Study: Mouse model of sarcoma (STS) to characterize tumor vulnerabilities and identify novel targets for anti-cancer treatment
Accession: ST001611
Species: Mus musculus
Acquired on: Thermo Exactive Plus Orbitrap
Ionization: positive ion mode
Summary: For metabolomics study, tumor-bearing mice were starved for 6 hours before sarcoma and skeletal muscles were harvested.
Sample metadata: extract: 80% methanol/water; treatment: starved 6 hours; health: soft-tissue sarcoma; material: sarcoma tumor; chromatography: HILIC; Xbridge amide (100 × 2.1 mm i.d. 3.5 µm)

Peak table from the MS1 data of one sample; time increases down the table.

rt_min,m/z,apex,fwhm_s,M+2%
7.27,507.139,4.8e4,6,-
7.27,576.058,3.9e4,5,-
7.27,770.568,3.5e4,7,-
7.27,458.032,3.3e4,7,-
7.28,147.044,4.4e5,8,-
7.28,307.096,3.7e5,7,-
7.28,505.058,3.5e5,7,-
7.28,635.593,3.5e5,6,-
7.28,145.044,3.3e5,8,-
7.28,822.617,3.1e5,6,-
7.28,698.602,3.0e5,7,-
7.28,447.347,2.8e5,9,-
7.28,574.559,2.8e5,7,-
7.28,637.070,2.2e5,8,-
7.28,699.575,2.1e5,7,-
7.28,95.049,1.9e5,8,-
7.28,564.075,1.7e5,7,-
7.28,130.022,1.7e5,5,-
7.28,144.052,1.6e5,6,-
7.28,893.137,1.3e5,6,-
7.28,108.996,1.2e5,9,-
7.28,76.509,1.2e5,6,-
7.28,684.620,1.0e5,5,-
7.28,825.590,1.0e5,7,-
7.28,700.078,5.7e4,7,-
7.28,414.566,4.4e4,8,-
7.28,832.577,4.0e4,6,-
7.30,523.050,4.1e5,9,-
7.30,743.160,2.4e5,6,-
7.30,557.126,2.4e5,7,-
7.30,520.039,1.9e5,6,-
7.30,582.547,1.8e5,10,-
7.30,457.533,1.8e5,9,-
7.30,575.559,1.8e5,9,-
7.30,332.518,1.7e5,7,-
7.30,762.082,1.5e5,8,-
7.30,747.126,1.4e5,5,-
7.30,150.000,1.2e5,10,-
7.30,682.140,1.1e5,6,-
7.30,648.061,9.9e4,9,-
7.30,415.994,8.2e4,10,-
7.30,646.054,4.4e4,7,-
7.32,273.006,4.3e5,13,-
7.32,148.097,3.0e5,7,-
7.32,618.146,2.5e5,5,-
7.32,241.204,2.3e5,6,-
7.32,141.066,2.2e5,7,-
7.32,188.128,1.3e5,6,-
7.32,275.003,1.3e5,5,-
7.32,291.017,1.3e5,7,-
7.32,368.116,9.0e4,5,-
7.32,824.593,8.1e4,10,-
7.34,342.239,2.7e5,8,-
7.34,247.058,2.4e5,6,-
7.34,181.980,2.1e5,8,-
7.34,116.065,1.7e5,7,-
7.34,360.196,1.7e5,9,-
7.34,230.045,1.3e5,8,-
7.34,119.016,1.3e5,12,-
7.34,330.010,1.2e5,5,-
7.34,223.006,1.0e5,7,-
7.36,491.115,2.8e5,5,-
7.36,204.154,2.3e5,7,-
7.36,207.028,1.8e5,7,-
7.36,200.077,1.2e5,6,-
7.36,616.130,1.2e5,5,-
7.38,279.032,1.3e5,5,-
7.38,216.055,1.3e5,6,-
7.38,263.055,1.3e5,5,-
7.38,100.111,1.1e5,6,-
7.38,253.118,9.4e4,9,-
7.40,286.114,3.1e5,7,-
7.40,274.092,2.6e5,6,-
7.40,167.032,2.6e5,6,-
7.40,141.139,2.0e5,33,-
7.40,302.092,1.6e5,6,-
7.40,231.134,1.5e5,6,-
7.40,321.203,1.5e5,7,-
7.40,88.087,1.0e5,6,-
7.40,216.072,6.5e4,6,-
7.40,246.170,5.7e4,17,-
7.40,404.047,3.3e4,5,-
7.42,242.079,1.2e5,6,-
7.42,200.059,6.0e4,6,-
7.42,388.070,3.3e4,6,-
7.44,198.098,4.5e5,10,-
7.44,158.013,4.0e5,8,-
7.44,82.998,2.1e5,14,-
7.44,235.170,6.9e4,23,-
7.44,469.047,6.0e4,8,-
7.44,178.036,4.4e4,16,-
7.46,267.138,3.0e5,6,-
7.46,143.036,2.9e5,10,-
7.46,142.086,2.2e5,11,-
7.46,118.123,2.1e5,6,-
7.46,166.052,2.0e5,18,-
7.46,242.114,1.7e5,10,-
7.46,267.110,1.6e5,6,-
7.46,184.046,1.3e5,15,-
7.46,311.146,1.3e5,6,-
7.46,344.032,1.2e5,11,-
7.46,327.123,1.2e5,6,-
7.46,254.081,1.1e5,5,-
7.46,130.098,9.2e4,6,-
7.46,166.055,8.3e4,16,-
7.46,158.129,6.6e4,14,-
7.46,399.347,4.5e4,6,-
7.48,144.139,2.8e5,18,-
7.48,158.997,1.6e5,11,-
7.48,180.979,9.8e4,9,-
7.48,113.107,8.7e4,23,-
7.48,346.234,7.5e4,6,-
7.48,221.042,7.1e4,5,-
7.48,143.995,6.5e4,15,-
7.48,200.023,6.2e4,13,-
7.48,228.233,6.0e4,17,-
7.48,165.114,5.9e4,17,-
7.48,459.101,5.2e4,6,-
7.48,155.974,5.0e4,10,-
7.48,258.997,4.9e4,6,-
7.48,84.995,4.3e4,15,-
7.48,371.316,3.8e4,19,-
7.48,169.986,3.8e4,8,-
7.48,156.150,3.6e4,12,-
7.50,181.029,4.1e5,18,-
7.50,143.019,3.2e5,9,17
7.50,86.096,2.6e5,11,-
7.50,180.087,1.7e5,10,-
7.50,147.048,1.5e5,7,-
7.50,146.165,1.4e5,9,-
7.50,219.018,1.3e5,7,-
7.50,164.074,1.2e5,7,-
7.50,270.132,1.2e5,5,-
7.50,782.569,1.1e5,13,-
7.50,162.149,1.1e5,14,-
7.50,159.028,9.9e4,5,-
7.50,161.030,7.4e4,10,-
7.50,244.080,6.9e4,6,-
7.50,524.096,6.7e4,6,-
7.50,399.081,5.6e4,6,-
7.50,256.965,4.9e4,6,-
7.50,358.074,4.7e4,5,-
7.50,156.042,3.4e4,9,-
7.50,182.048,3.1e4,11,-
7.50,199.101,3.0e4,5,-
7.50,127.039,2.6e4,11,-
7.52,72.081,3.8e5,9,-
7.52,144.033,3.2e5,18,-
7.52,101.008,2.3e5,19,-
7.52,249.147,1.9e5,6,-
7.52,170.012,1.7e5,6,-
7.52,277.090,1.4e5,6,-
7.52,263.073,1.1e5,5,-
7.52,102.968,1.0e5,16,-
7.52,100.112,7.1e4,15,-
7.52,177.007,6.3e4,10,-
7.52,119.019,6.2e4,9,-
7.52,148.133,5.7e4,10,-
7.52,268.127,4.9e4,5,-
7.52,242.152,3.9e4,6,-
7.52,103.006,3.6e4,16,-
7.52,172.153,3.5e4,16,-
7.52,174.124,3.4e4,7,-
7.52,104.107,2.9e4,13,-
7.52,213.161,2.4e4,7,-
7.54,102.091,4.1e5,17,-
7.54,116.986,3.2e5,16,-
7.54,328.056,2.9e5,9,-
7.54,223.001,2.4e5,9,-
7.54,418.157,2.0e5,10,-
7.54,97.028,1.9e5,6,-
7.54,666.133,1.3e5,5,-
7.54,122.081,1.3e5,11,-
7.54,269.161,1.1e5,6,-
7.54,115.087,1.1e5,11,-
7.54,160.046,9.9e4,9,-
7.54,124.087,9.2e4,17,-
7.54,85.076,8.8e4,14,-
7.54,281.004,8.6e4,6,-
7.54,130.123,8.4e4,14,-
7.54,181.109,7.8e4,11,-
7.54,124.006,6.0e4,5,-
7.54,112.051,5.4e4,14,-
7.54,112.979,4.6e4,5,-
7.54,100.024,4.5e4,7,-
7.54,326.066,4.1e4,5,-
7.54,89.107,3.8e4,5,-
7.54,203.139,2.8e4,12,-
7.54,111.067,2.6e4,5,-
7.54,152.057,2.3e4,7,-
7.54,120.102,2.2e4,9,-
7.56,344.091,3.3e5,5,-
7.56,246.038,3.1e5,7,-
7.56,269.125,2.2e5,6,-
7.56,288.065,2.2e5,6,-
7.56,113.000,1.6e5,11,-
7.56,122.027,1.6e5,8,-
7.56,125.107,1.4e5,16,-
7.56,310.114,1.2e5,6,-
7.56,192.087,1.1e5,6,-
